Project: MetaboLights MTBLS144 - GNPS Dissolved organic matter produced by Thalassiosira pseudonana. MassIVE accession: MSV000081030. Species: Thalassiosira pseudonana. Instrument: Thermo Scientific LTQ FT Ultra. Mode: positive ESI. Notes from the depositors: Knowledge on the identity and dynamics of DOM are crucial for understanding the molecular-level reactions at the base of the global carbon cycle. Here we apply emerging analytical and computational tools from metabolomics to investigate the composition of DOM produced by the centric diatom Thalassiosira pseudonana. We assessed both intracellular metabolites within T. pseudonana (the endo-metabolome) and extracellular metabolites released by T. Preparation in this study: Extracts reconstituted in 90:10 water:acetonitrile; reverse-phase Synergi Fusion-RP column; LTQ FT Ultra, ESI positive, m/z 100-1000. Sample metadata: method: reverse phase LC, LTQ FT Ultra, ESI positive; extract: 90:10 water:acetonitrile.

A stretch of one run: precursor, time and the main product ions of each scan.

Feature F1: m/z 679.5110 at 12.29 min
209.163, 35 | 210.124, 31 | 211.194, 4 | 226.144, 17 | 227.148, 7 | 228.107, 7 | 309.218, 12 | 326.292, 49 |
327.285, 10 | 335.189, 9 | 336.196, 55 | 337.133, 33 | 338.117, 4 | 417.282, 11 | 418.274, 6 | 434.316, 6 |
435.308, 68 | 436.270, 63 | 437.233, 12 | 452.339, 100 | 453.292, 44 | 454.252, 7 | 471.249, 3 | 534.403, 5 |
535.361, 8 | 544.268, 7 | 551.422, 3 | 552.334, 12 | 561.264, 8 | 562.334, 59 | 563.306, 18 | 569.448, 12 |
570.415, 3 | 642.928, 4 | 643.441, 76 | 644.392, 30

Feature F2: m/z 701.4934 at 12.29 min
348.250, 6 | 359.889, 6 | 419.291, 6 | 420.230, 4 | 433.305, 5 | 457.197, 20 | 458.197, 4 | 474.298, 8 |
475.195, 14 | 476.255, 4 | 493.273, 5 | 501.240, 4 | 518.388, 5 | 532.409, 5 | 557.403, 4 | 572.540, 4 |
573.487, 8 | 574.366, 18 | 591.407, 32 | 592.323, 10 | 600.299, 5 | 602.343, 6 | 617.388, 6 | 639.400, 15 |
640.418, 7 | 641.377, 4 | 655.407, 10 | 656.287, 5 | 657.443, 52 | 658.367, 14 | 659.488, 6 | 665.293, 50 |
666.432, 18 | 681.371, 5 | 683.428, 100 | 684.460, 19

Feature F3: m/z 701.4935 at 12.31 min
348.264, 5 | 359.255, 5 | 360.055, 7 | 431.307, 5 | 433.367, 4 | 434.336, 4 | 457.248, 16 | 458.229, 4 |
474.318, 7 | 475.312, 11 | 476.191, 4 | 501.242, 4 | 519.094, 4 | 532.174, 8 | 542.311, 3 | 573.365, 5 |
574.399, 9 | 575.382, 4 | 591.423, 26 | 592.425, 9 | 600.330, 4 | 602.333, 3 | 617.358, 6 | 639.428, 9 |
640.411, 7 | 641.463, 6 | 655.406, 9 | 656.390, 6 | 657.442, 41 | 658.490, 18 | 659.440, 11 | 665.387, 48 |
666.449, 20 | 667.439, 3 | 683.452, 100 | 684.308, 14

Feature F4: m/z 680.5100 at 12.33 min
209.112, 40 | 210.141, 33 | 226.142, 17 | 227.185, 7 | 228.080, 10 | 308.268, 4 | 309.167, 13 | 326.259, 40 |
327.211, 9 | 335.192, 9 | 336.153, 58 | 337.173, 32 | 338.174, 6 | 343.100, 4 | 417.300, 8 | 434.372, 8 |
435.295, 68 | 436.296, 65 | 437.268, 15 | 452.289, 100 | 453.282, 50 | 454.279, 9 | 534.368, 6 | 535.373, 4 |
544.255, 6 | 551.543, 4 | 552.357, 12 | 561.359, 11 | 562.296, 46 | 563.284, 14 | 564.332, 4 | 569.428, 13 |
570.413, 5 | 643.373, 80 | 644.392, 29 | 645.336, 7

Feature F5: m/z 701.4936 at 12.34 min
334.238, 5 | 348.183, 5 | 360.168, 8 | 419.309, 6 | 431.277, 5 | 439.260, 4 | 457.306, 19 | 458.246, 5 |
474.354, 7 | 475.297, 10 | 518.324, 6 | 540.374, 5 | 541.364, 5 | 558.355, 5 | 560.410, 4 | 573.432, 6 |
574.376, 14 | 575.495, 4 | 591.389, 21 | 592.558, 7 | 600.330, 6 | 617.298, 5 | 637.392, 4 | 639.448, 10 |
640.529, 6 | 641.403, 6 | 655.463, 11 | 656.402, 8 | 657.383, 59 | 658.452, 19 | 659.459, 8 | 665.468, 55 |
666.502, 19 | 681.340, 6 | 683.413, 100 | 684.416, 22

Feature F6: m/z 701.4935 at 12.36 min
292.186, 2 | 457.216, 8 | 458.264, 3 | 474.268, 3 | 475.211, 3 | 476.319, 2 | 501.325, 3 | 518.324, 4 |
532.336, 3 | 540.339, 3 | 541.255, 3 | 544.317, 2 | 557.425, 3 | 558.288, 3 | 573.412, 4 | 574.402, 6 |
584.461, 2 | 587.397, 2 | 591.404, 11 | 592.453, 3 | 600.397, 2 | 639.507, 5 | 640.475, 4 | 641.370, 2 |
642.513, 2 | 655.457, 4 | 656.415, 4 | 657.463, 26 | 658.442, 8 | 659.453, 4 | 665.375, 28 | 666.433, 9 |
667.334, 2 | 683.406, 54 | 684.412, 8 | 701.497, 100

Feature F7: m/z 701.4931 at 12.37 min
348.152, 7 | 365.178, 5 | 419.203, 6 | 431.376, 5 | 433.145, 6 | 439.421, 5 | 457.254, 23 | 458.379, 6 |
474.329, 12 | 475.230, 11 | 476.270, 6 | 493.362, 7 | 518.236, 6 | 532.377, 12 | 544.409, 5 | 558.347, 5 |
573.315, 8 | 574.307, 19 | 575.318, 4 | 585.272, 4 | 591.377, 27 | 592.428, 6 | 617.526, 5 | 639.524, 14 |
640.415, 6 | 655.385, 16 | 656.502, 9 | 657.397, 52 | 658.503, 27 | 659.430, 13 | 665.419, 69 | 666.373, 25 |
673.508, 5 | 681.397, 6 | 683.429, 100 | 684.470, 24

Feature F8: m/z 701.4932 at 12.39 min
362.181, 4 | 365.212, 4 | 376.155, 4 | 419.257, 4 | 431.175, 4 | 457.312, 20 | 458.281, 4 | 474.284, 6 |
475.157, 5 | 518.398, 7 | 532.377, 6 | 540.471, 4 | 541.453, 8 | 544.283, 5 | 558.364, 5 | 573.294, 6 |
574.362, 17 | 575.474, 3 | 584.439, 5 | 591.374, 26 | 592.449, 7 | 602.246, 4 | 617.366, 7 | 639.391, 11 |
640.516, 10 | 641.453, 10 | 655.652, 9 | 657.485, 45 | 658.400, 20 | 659.495, 5 | 665.430, 55 | 666.391, 24 |
667.505, 5 | 673.211, 3 | 683.448, 100 | 684.396, 14

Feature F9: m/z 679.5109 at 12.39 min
209.215, 34 | 210.134, 28 | 211.258, 4 | 226.147, 17 | 227.150, 6 | 228.156, 7 | 308.262, 5 | 309.237, 15 |
326.272, 41 | 327.234, 8 | 335.135, 3 | 336.193, 55 | 337.124, 29 | 338.142, 4 | 417.205, 10 | 418.285, 6 |
434.235, 5 | 435.296, 78 | 436.254, 54 | 437.268, 8 | 452.315, 100 | 453.271, 41 | 454.287, 8 | 471.321, 6 |
534.392, 4 | 535.360, 6 | 544.206, 5 | 552.363, 13 | 553.458, 3 | 561.364, 11 | 562.301, 58 | 563.225, 14 |
569.437, 10 | 570.453, 3 | 643.423, 73 | 644.407, 32

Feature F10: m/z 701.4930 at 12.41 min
348.213, 6 | 404.371, 5 | 419.254, 7 | 431.205, 12 | 457.258, 19 | 458.292, 11 | 474.239, 10 | 475.310, 13 |
493.216, 4 | 501.388, 5 | 518.346, 6 | 532.356, 9 | 541.351, 10 | 558.490, 7 | 560.395, 7 | 572.287, 5 |
573.407, 6 | 574.347, 16 | 591.378, 35 | 592.520, 8 | 600.376, 10 | 617.307, 6 | 638.789, 5 | 639.474, 14 |
640.491, 13 | 655.362, 16 | 656.428, 5 | 657.378, 66 | 658.412, 30 | 659.444, 7 | 665.325, 56 | 665.954, 7 |
666.561, 25 | 667.368, 5 | 683.453, 100 | 684.348, 27

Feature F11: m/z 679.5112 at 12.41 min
209.157, 34 | 210.136, 30 | 226.224, 21 | 227.111, 5 | 228.115, 5 | 308.144, 4 | 309.247, 9 | 326.271, 46 |
327.271, 10 | 335.207, 8 | 336.118, 59 | 337.189, 35 | 338.071, 4 | 343.352, 4 | 417.310, 8 | 418.203, 6 |
434.417, 5 | 435.229, 65 | 436.291, 54 | 437.183, 11 | 452.298, 100 | 453.319, 37 | 454.217, 4 | 471.452, 5 |
534.301, 4 | 535.388, 7 | 544.329, 8 | 551.362, 5 | 552.390, 12 | 553.328, 4 | 561.358, 10 | 562.313, 49 |
563.358, 14 | 569.460, 10 | 643.371, 75 | 644.443, 32

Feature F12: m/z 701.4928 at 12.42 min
419.196, 6 | 431.295, 7 | 457.266, 20 | 458.295, 6 | 474.291, 8 | 475.243, 8 | 476.244, 5 | 501.338, 4 |
518.231, 7 | 532.363, 8 | 541.293, 5 | 542.132, 5 | 557.308, 4 | 558.349, 6 | 573.325, 5 | 574.359, 11 |
591.391, 23 | 592.382, 8 | 600.594, 4 | 602.355, 5 | 617.312, 7 | 639.416, 13 | 640.466, 6 | 641.344, 5 |
655.447, 9 | 656.418, 12 | 657.425, 46 | 658.474, 18 | 659.437, 9 | 664.728, 5 | 665.419, 52 | 666.415, 22 |
667.406, 6 | 681.450, 6 | 683.459, 100 | 684.395, 15

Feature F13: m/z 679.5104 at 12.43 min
209.138, 38 | 210.155, 27 | 211.163, 3 | 226.180, 15 | 227.241, 6 | 228.162, 6 | 309.236, 13 | 326.255, 46 |
327.271, 10 | 335.196, 9 | 336.225, 52 | 337.121, 27 | 338.145, 4 | 343.373, 3 | 417.199, 10 | 418.324, 5 |
434.311, 7 | 435.315, 60 | 436.257, 59 | 437.269, 12 | 452.383, 100 | 453.288, 43 | 454.283, 5 | 534.458, 5 |
535.357, 8 | 543.217, 4 | 544.297, 5 | 552.397, 8 | 553.344, 4 | 561.332, 12 | 562.320, 59 | 563.286, 16 |
569.520, 11 | 570.393, 3 | 643.356, 80 | 644.391, 31

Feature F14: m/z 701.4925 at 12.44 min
348.388, 4 | 365.205, 6 | 419.211, 8 | 431.299, 6 | 457.228, 22 | 458.310, 5 | 474.211, 8 | 475.380, 11 |
476.333, 4 | 501.246, 5 | 504.329, 5 | 518.323, 4 | 532.362, 8 | 541.333, 7 | 544.458, 4 | 546.481, 4 |
558.216, 9 | 560.529, 4 | 573.325, 5 | 574.350, 17 | 575.313, 5 | 591.436, 29 | 592.465, 8 | 617.198, 5 |
639.439, 12 | 640.401, 5 | 655.334, 7 | 656.362, 6 | 657.406, 39 | 658.477, 22 | 659.365, 7 | 665.474, 52 |
666.389, 20 | 681.439, 4 | 683.393, 100 | 684.463, 13

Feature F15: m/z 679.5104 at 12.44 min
209.136, 35 | 210.130, 25 | 211.097, 3 | 226.192, 17 | 227.194, 6 | 228.189, 4 | 308.193, 3 | 309.244, 13 |
326.268, 42 | 327.212, 9 | 335.309, 5 | 336.138, 50 | 337.201, 25 | 338.110, 3 | 417.285, 9 | 418.236, 3 |
434.356, 6 | 435.269, 61 | 436.293, 60 | 437.192, 12 | 452.303, 100 | 453.307, 42 | 454.229, 5 | 471.384, 5 |
534.293, 4 | 535.338, 7 | 544.346, 6 | 552.395, 11 | 553.389, 4 | 561.362, 14 | 562.289, 52 | 563.368, 14 |
569.376, 9 | 570.325, 3 | 643.374, 72 | 644.419, 33

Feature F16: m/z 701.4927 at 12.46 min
348.342, 5 | 365.304, 5 | 419.292, 6 | 431.330, 7 | 457.285, 26 | 458.260, 5 | 474.373, 9 | 475.315, 12 |
476.259, 4 | 492.113, 4 | 493.309, 5 | 501.405, 4 | 518.353, 7 | 532.311, 5 | 540.495, 5 | 541.400, 8 |
544.396, 5 | 558.411, 6 | 573.470, 4 | 574.486, 17 | 575.423, 6 | 591.414, 32 | 592.447, 8 | 617.475, 10 |
639.423, 12 | 640.435, 8 | 655.591, 6 | 656.509, 7 | 657.457, 56 | 658.447, 23 | 659.455, 9 | 665.360, 59 |
666.429, 25 | 667.437, 5 | 683.369, 100 | 684.387, 23

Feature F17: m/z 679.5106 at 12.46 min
209.076, 29 | 210.120, 24 | 211.179, 3 | 226.110, 18 | 227.225, 6 | 228.109, 5 | 308.151, 3 | 309.252, 12 |
326.281, 41 | 327.245, 7 | 335.194, 4 | 336.119, 50 | 337.170, 23 | 338.162, 3 | 343.259, 3 | 417.352, 9 |
418.370, 3 | 434.310, 4 | 435.319, 56 | 436.293, 53 | 437.246, 9 | 452.277, 100 | 453.328, 36 | 471.298, 7 |
534.435, 4 | 535.323, 5 | 544.416, 5 | 552.421, 8 | 553.371, 3 | 561.401, 14 | 562.366, 42 | 563.394, 13 |
569.465, 8 | 570.391, 3 | 643.396, 57 | 644.443, 31

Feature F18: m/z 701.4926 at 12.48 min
334.244, 4 | 365.352, 4 | 419.313, 5 | 431.299, 5 | 457.247, 23 | 458.201, 8 | 474.169, 6 | 474.750, 6 |
475.456, 6 | 531.315, 4 | 532.286, 5 | 541.317, 4 | 542.416, 5 | 544.514, 4 | 557.178, 4 | 558.312, 6 |
573.373, 6 | 574.451, 13 | 575.362, 7 | 591.386, 29 | 592.426, 10 | 602.355, 6 | 617.380, 7 | 639.436, 9 |
640.422, 6 | 641.566, 5 | 655.631, 11 | 656.596, 5 | 657.451, 42 | 658.492, 23 | 659.370, 7 | 665.407, 51 |
666.520, 22 | 681.528, 4 | 683.402, 100 | 684.384, 17

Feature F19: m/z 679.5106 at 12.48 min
209.172, 41 | 210.151, 27 | 226.207, 20 | 228.166, 4 | 308.203, 5 | 309.282, 12 | 326.282, 41 | 327.305, 8 |
335.196, 7 | 336.135, 57 | 337.145, 26 | 338.127, 3 | 343.267, 3 | 417.256, 13 | 418.261, 8 | 434.462, 8 |
435.232, 60 | 436.280, 60 | 437.192, 9 | 452.308, 100 | 453.317, 36 | 454.286, 6 | 471.313, 4 | 534.342, 7 |
535.362, 6 | 544.341, 6 | 552.383, 9 | 553.324, 3 | 561.376, 14 | 562.310, 55 | 563.299, 15 | 569.425, 9 |
570.294, 3 | 617.597, 3 | 643.403, 70 | 644.379, 30

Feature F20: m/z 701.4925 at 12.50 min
348.224, 4 | 419.346, 4 | 420.199, 5 | 457.284, 21 | 458.247, 5 | 474.313, 9 | 475.327, 13 | 493.360, 3 |
501.333, 4 | 518.348, 8 | 532.335, 6 | 540.366, 8 | 541.331, 5 | 558.282, 6 | 573.369, 7 | 574.363, 16 |
591.416, 28 | 592.400, 9 | 600.237, 5 | 601.393, 4 | 602.449, 6 | 617.355, 6 | 618.399, 5 | 639.392, 12 |
640.461, 9 | 641.357, 4 | 655.539, 7 | 656.423, 11 | 657.445, 44 | 658.451, 22 | 659.430, 9 | 665.377, 54 |
666.372, 25 | 681.397, 4 | 683.393, 100 | 684.429, 17

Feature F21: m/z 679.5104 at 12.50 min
209.111, 38 | 210.150, 30 | 211.158, 3 | 226.153, 20 | 227.104, 5 | 228.030, 5 | 308.141, 4 | 309.246, 9 |
310.288, 3 | 326.235, 48 | 327.279, 10 | 335.275, 9 | 336.183, 60 | 337.233, 27 | 338.166, 3 | 417.301, 13 |
418.234, 5 | 434.363, 7 | 435.255, 61 | 436.286, 48 | 437.315, 10 | 452.260, 100 | 453.285, 41 | 454.247, 4 |
471.124, 4 | 534.277, 7 | 535.327, 10 | 544.437, 7 | 552.363, 13 | 553.449, 5 | 561.450, 12 | 562.306, 50 |
563.385, 20 | 569.441, 9 | 643.367, 78 | 644.366, 31

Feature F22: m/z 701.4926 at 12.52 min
365.289, 4 | 431.274, 5 | 447.208, 4 | 457.319, 15 | 458.354, 5 | 474.367, 4 | 475.301, 13 | 493.299, 5 |
501.320, 4 | 518.342, 7 | 532.366, 7 | 541.409, 6 | 546.512, 5 | 558.415, 5 | 573.505, 7 | 574.381, 14 |
575.394, 5 | 585.670, 4 | 591.452, 27 | 592.417, 6 | 600.339, 4 | 602.419, 5 | 617.368, 8 | 639.334, 12 |
640.477, 7 | 655.459, 11 | 656.321, 10 | 657.396, 49 | 658.325, 22 | 659.524, 10 | 665.379, 49 | 666.545, 20 |
681.482, 6 | 682.993, 6 | 683.501, 100 | 684.457, 14

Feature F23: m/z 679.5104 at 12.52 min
209.138, 36 | 210.111, 29 | 211.208, 5 | 226.199, 18 | 227.171, 7 | 228.191, 6 | 309.143, 11 | 326.198, 48 |
327.277, 10 | 335.203, 6 | 336.210, 66 | 337.205, 35 | 338.183, 3 | 417.282, 11 | 418.305, 3 | 434.224, 4 |
435.291, 70 | 436.281, 58 | 437.225, 11 | 452.385, 100 | 453.309, 48 | 454.441, 6 | 471.421, 4 | 534.458, 5 |
535.455, 9 | 544.183, 8 | 551.409, 3 | 552.389, 11 | 561.284, 11 | 562.345, 55 | 563.375, 18 | 569.432, 14 |
570.476, 3 | 632.750, 2 | 643.344, 76 | 644.381, 34

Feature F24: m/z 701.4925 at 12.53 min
334.147, 7 | 360.016, 8 | 365.187, 6 | 419.278, 6 | 431.265, 7 | 457.263, 27 | 474.317, 8 | 475.337, 10 |
493.319, 7 | 501.267, 7 | 518.326, 7 | 532.420, 9 | 541.322, 7 | 546.394, 6 | 547.452, 6 | 557.506, 5 |
558.463, 9 | 573.468, 10 | 574.363, 10 | 591.368, 33 | 592.333, 7 | 601.116, 5 | 617.502, 11 | 638.400, 6 |
639.434, 17 | 640.421, 13 | 655.413, 8 | 656.500, 7 | 657.404, 53 | 658.374, 22 | 659.470, 7 | 665.398, 69 |
666.374, 25 | 681.376, 6 | 683.393, 100 | 684.516, 22

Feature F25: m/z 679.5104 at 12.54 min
209.099, 38 | 210.140, 30 | 211.087, 4 | 226.147, 22 | 227.271, 6 | 228.045, 5 | 308.209, 4 | 309.275, 14 |
310.316, 5 | 326.315, 39 | 327.301, 9 | 335.267, 7 | 336.118, 60 | 337.162, 30 | 417.280, 10 | 434.401, 5 |
435.285, 67 | 436.269, 62 | 437.190, 15 | 452.339, 100 | 453.341, 46 | 454.406, 6 | 471.408, 6 | 534.579, 6 |
535.544, 6 | 543.230, 4 | 544.416, 9 | 552.451, 7 | 553.318, 4 | 561.345, 12 | 562.299, 58 | 563.281, 13 |
569.561, 14 | 570.582, 8 | 643.404, 82 | 644.336, 32

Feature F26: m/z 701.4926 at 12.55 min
348.325, 5 | 419.349, 7 | 431.432, 7 | 433.072, 5 | 457.294, 19 | 458.308, 10 | 474.456, 9 | 475.292, 11 |
493.159, 6 | 501.374, 5 | 518.281, 6 | 532.541, 4 | 541.418, 8 | 546.283, 5 | 547.387, 4 | 558.258, 4 |
573.401, 12 | 574.401, 17 | 591.409, 29 | 592.310, 8 | 602.398, 5 | 617.432, 7 | 638.563, 5 | 639.408, 13 |
640.428, 11 | 641.391, 9 | 655.408, 8 | 656.401, 9 | 657.422, 53 | 658.484, 15 | 659.392, 10 | 665.403, 65 |
666.499, 25 | 681.425, 6 | 683.450, 100 | 684.431, 18

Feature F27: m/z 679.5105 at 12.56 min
209.152, 37 | 210.084, 27 | 211.017, 2 | 226.188, 21 | 227.103, 4 | 228.152, 7 | 308.345, 5 | 309.306, 13 |
310.144, 3 | 326.263, 34 | 327.367, 8 | 335.333, 4 | 336.234, 53 | 337.199, 28 | 417.318, 11 | 418.447, 4 |
434.365, 5 | 435.261, 64 | 436.282, 49 | 437.319, 10 | 452.320, 100 | 453.257, 35 | 454.357, 4 | 534.361, 5 |
535.287, 8 | 543.382, 4 | 544.373, 7 | 551.449, 2 | 552.428, 6 | 561.305, 9 | 562.352, 56 | 563.402, 16 |
569.395, 11 | 632.764, 5 | 643.428, 69 | 644.406, 29

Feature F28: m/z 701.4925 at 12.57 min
348.123, 5 | 365.241, 4 | 419.242, 7 | 431.242, 6 | 457.257, 23 | 458.358, 5 | 474.315, 10 | 475.224, 8 |
476.122, 7 | 518.335, 5 | 532.320, 8 | 540.376, 6 | 541.321, 7 | 542.167, 4 | 557.269, 5 | 558.303, 6 |
559.416, 6 | 572.360, 4 | 573.459, 4 | 574.360, 15 | 585.435, 5 | 591.356, 28 | 592.414, 10 | 602.204, 5 |
617.440, 11 | 639.497, 17 | 640.431, 9 | 655.405, 8 | 656.426, 6 | 657.459, 53 | 658.451, 18 | 659.439, 7 |
665.488, 49 | 666.397, 23 | 683.426, 100 | 684.435, 23

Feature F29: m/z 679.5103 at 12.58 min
209.169, 41 | 210.160, 29 | 226.207, 22 | 227.268, 7 | 228.217, 5 | 308.273, 3 | 309.311, 10 | 326.297, 44 |
327.344, 7 | 335.173, 6 | 336.170, 60 | 337.130, 27 | 338.036, 3 | 343.327, 6 | 417.242, 10 | 434.240, 7 |
435.322, 72 | 436.230, 58 | 437.278, 11 | 452.342, 100 | 453.277, 45 | 454.266, 5 | 471.463, 3 | 535.229, 5 |
544.311, 5 | 552.384, 10 | 553.538, 3 | 561.444, 15 | 562.360, 59 | 563.288, 21 | 569.427, 8 | 570.513, 4 |
634.348, 3 | 642.832, 3 | 643.372, 78 | 644.501, 44

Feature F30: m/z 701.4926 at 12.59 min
348.187, 5 | 359.715, 5 | 365.339, 4 | 419.336, 6 | 420.166, 5 | 431.298, 9 | 457.314, 18 | 458.306, 8 |
474.324, 8 | 475.200, 12 | 476.215, 5 | 493.263, 5 | 501.172, 7 | 518.292, 6 | 532.337, 9 | 541.314, 6 |
573.425, 11 | 574.333, 16 | 575.373, 5 | 591.364, 35 | 592.468, 8 | 600.331, 6 | 617.354, 6 | 639.384, 17 |
640.387, 12 | 655.413, 13 | 656.529, 9 | 657.370, 51 | 658.522, 16 | 659.364, 9 | 665.422, 47 | 665.958, 6 |
666.470, 16 | 682.740, 7 | 683.408, 100 | 684.422, 25

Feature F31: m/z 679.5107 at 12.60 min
209.074, 38 | 210.151, 35 | 226.087, 20 | 227.132, 7 | 228.044, 6 | 308.169, 4 | 309.245, 13 | 326.248, 51 |
327.208, 9 | 335.139, 6 | 336.134, 70 | 337.169, 34 | 338.213, 4 | 343.358, 6 | 417.276, 16 | 418.242, 6 |
434.277, 5 | 435.272, 69 | 436.244, 71 | 437.201, 10 | 452.283, 100 | 453.304, 51 | 454.195, 8 | 471.216, 7 |
535.372, 7 | 544.338, 6 | 551.340, 5 | 552.377, 9 | 561.249, 11 | 562.325, 57 | 563.425, 15 | 569.413, 14 |
570.468, 4 | 643.323, 83 | 643.834, 9 | 644.434, 34

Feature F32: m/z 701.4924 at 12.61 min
334.303, 3 | 365.220, 3 | 419.266, 5 | 431.183, 4 | 439.332, 3 | 443.467, 2 | 457.283, 10 | 474.303, 8 |
475.252, 8 | 489.459, 3 | 501.330, 3 | 532.418, 3 | 547.315, 3 | 572.467, 2 | 573.449, 3 | 574.383, 5 |
591.502, 10 | 592.438, 5 | 602.284, 3 | 617.410, 4 | 618.421, 4 | 639.474, 4 | 640.431, 6 | 641.498, 4 |
655.489, 4 | 656.400, 4 | 657.385, 20 | 658.542, 10 | 659.317, 3 | 660.378, 2 | 665.418, 27 | 666.411, 12 |
682.924, 2 | 683.443, 46 | 684.396, 5 | 701.486, 100

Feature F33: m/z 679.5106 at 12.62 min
209.147, 45 | 210.089, 28 | 226.213, 17 | 227.117, 5 | 228.080, 9 | 309.187, 12 | 310.171, 4 | 326.280, 52 |
327.323, 8 | 335.147, 8 | 336.222, 70 | 337.152, 25 | 338.231, 5 | 417.230, 13 | 434.271, 7 | 435.264, 68 |
436.247, 70 | 437.292, 10 | 452.318, 100 | 453.298, 52 | 454.289, 5 | 534.384, 4 | 535.340, 9 | 544.181, 7 |
551.493, 4 | 552.456, 12 | 553.419, 4 | 561.199, 11 | 562.306, 61 | 563.311, 19 | 569.307, 16 | 633.828, 6 |
641.639, 3 | 643.347, 83 | 643.856, 11 | 644.407, 36

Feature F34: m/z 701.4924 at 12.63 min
348.164, 5 | 365.077, 4 | 419.334, 5 | 431.341, 5 | 457.273, 21 | 458.116, 5 | 461.175, 4 | 474.331, 8 |
475.357, 11 | 476.247, 6 | 518.284, 4 | 532.324, 15 | 541.336, 5 | 557.425, 4 | 558.419, 6 | 573.405, 6 |
574.467, 15 | 591.394, 21 | 592.446, 7 | 600.398, 5 | 602.344, 6 | 617.385, 9 | 639.569, 14 | 640.547, 6 |
654.683, 4 | 655.433, 10 | 656.439, 12 | 657.400, 53 | 658.438, 21 | 659.335, 5 | 665.446, 48 | 666.404, 27 |
667.260, 4 | 681.403, 5 | 683.380, 100 | 684.445, 21

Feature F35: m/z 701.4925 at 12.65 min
360.046, 3 | 365.298, 4 | 401.228, 4 | 419.195, 4 | 431.280, 4 | 457.266, 16 | 458.189, 5 | 474.357, 5 |
475.225, 8 | 476.418, 3 | 493.369, 3 | 502.318, 3 | 518.358, 4 | 532.366, 8 | 544.370, 4 | 556.407, 4 |
557.367, 3 | 558.382, 4 | 573.378, 4 | 574.214, 13 | 591.396, 19 | 592.410, 10 | 602.328, 4 | 617.300, 4 |
639.375, 10 | 640.413, 7 | 655.562, 13 | 656.515, 6 | 657.468, 46 | 658.412, 13 | 659.525, 6 | 665.433, 50 |
666.383, 14 | 681.218, 3 | 683.394, 100 | 684.520, 19

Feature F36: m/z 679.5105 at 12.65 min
209.109, 40 | 210.161, 37 | 226.105, 23 | 228.080, 8 | 308.277, 5 | 309.338, 20 | 326.288, 57 | 327.160, 13 |
335.272, 9 | 336.198, 75 | 337.217, 33 | 417.274, 11 | 418.308, 4 | 434.438, 5 | 435.290, 79 | 436.340, 63 |
437.267, 12 | 452.319, 100 | 453.367, 52 | 454.312, 6 | 534.547, 10 | 535.300, 7 | 541.345, 4 | 544.297, 5 |
552.496, 10 | 553.456, 5 | 561.323, 16 | 562.289, 81 | 563.347, 21 | 569.475, 11 | 570.331, 7 | 632.861, 9 |
634.576, 5 | 643.352, 93 | 644.436, 35 | 647.956, 5

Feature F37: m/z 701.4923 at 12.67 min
334.276, 3 | 348.253, 3 | 390.387, 4 | 419.398, 6 | 457.246, 13 | 458.236, 7 | 474.284, 8 | 475.344, 10 |
476.213, 4 | 501.273, 3 | 518.409, 4 | 532.328, 4 | 541.406, 7 | 544.126, 4 | 557.921, 5 | 572.432, 3 |
573.322, 5 | 574.515, 11 | 575.489, 7 | 591.411, 23 | 592.267, 7 | 602.351, 7 | 617.285, 6 | 639.394, 11 |
640.524, 11 | 641.339, 10 | 655.385, 9 | 656.389, 9 | 657.458, 50 | 658.445, 20 | 659.421, 9 | 665.411, 62 |
666.414, 25 | 683.404, 100 | 684.344, 22 | 685.349, 4

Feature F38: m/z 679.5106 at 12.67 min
209.182, 38 | 210.190, 31 | 226.221, 15 | 227.251, 5 | 308.238, 7 | 309.323, 8 | 326.229, 40 | 327.291, 6 |
335.061, 5 | 336.182, 61 | 337.094, 28 | 338.182, 5 | 417.284, 11 | 418.184, 6 | 435.275, 55 | 436.341, 59 |
437.273, 11 | 452.338, 100 | 453.255, 52 | 454.287, 8 | 471.152, 4 | 534.643, 14 | 535.458, 5 | 544.239, 7 |
551.551, 4 | 552.468, 9 | 561.361, 9 | 562.371, 59 | 563.325, 19 | 569.402, 13 | 570.311, 5 | 617.473, 4 |
632.752, 4 | 633.587, 5 | 643.394, 71 | 644.436, 29

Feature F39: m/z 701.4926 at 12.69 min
334.217, 5 | 348.314, 5 | 365.319, 5 | 431.194, 4 | 457.170, 16 | 458.307, 4 | 473.269, 4 | 474.281, 6 |
475.299, 10 | 476.337, 4 | 493.358, 4 | 518.291, 3 | 532.398, 7 | 540.351, 4 | 544.436, 4 | 558.211, 4 |
573.425, 6 | 574.456, 14 | 575.405, 4 | 591.434, 20 | 592.388, 8 | 600.320, 6 | 617.440, 6 | 639.418, 11 |
640.447, 8 | 641.401, 6 | 655.471, 7 | 656.429, 8 | 657.440, 37 | 658.488, 19 | 659.377, 7 | 665.408, 57 |
666.469, 18 | 667.533, 4 | 683.360, 100 | 684.404, 17

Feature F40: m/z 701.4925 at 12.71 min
320.175, 4 | 365.232, 4 | 457.276, 24 | 458.368, 7 | 474.253, 8 | 475.320, 11 | 476.358, 5 | 532.369, 5 |
540.404, 4 | 541.319, 6 | 546.506, 4 | 557.259, 5 | 558.485, 5 | 560.420, 4 | 573.377, 7 | 574.378, 17 |
587.352, 4 | 591.427, 24 | 600.214, 6 | 602.313, 4 | 617.383, 6 | 639.300, 11 | 640.420, 10 | 654.391, 7 |
655.217, 4 | 655.733, 4 | 656.505, 12 | 657.397, 48 | 658.444, 18 | 659.442, 10 | 665.372, 40 | 666.441, 21 |
667.520, 8 | 681.398, 9 | 683.342, 100 | 684.365, 20
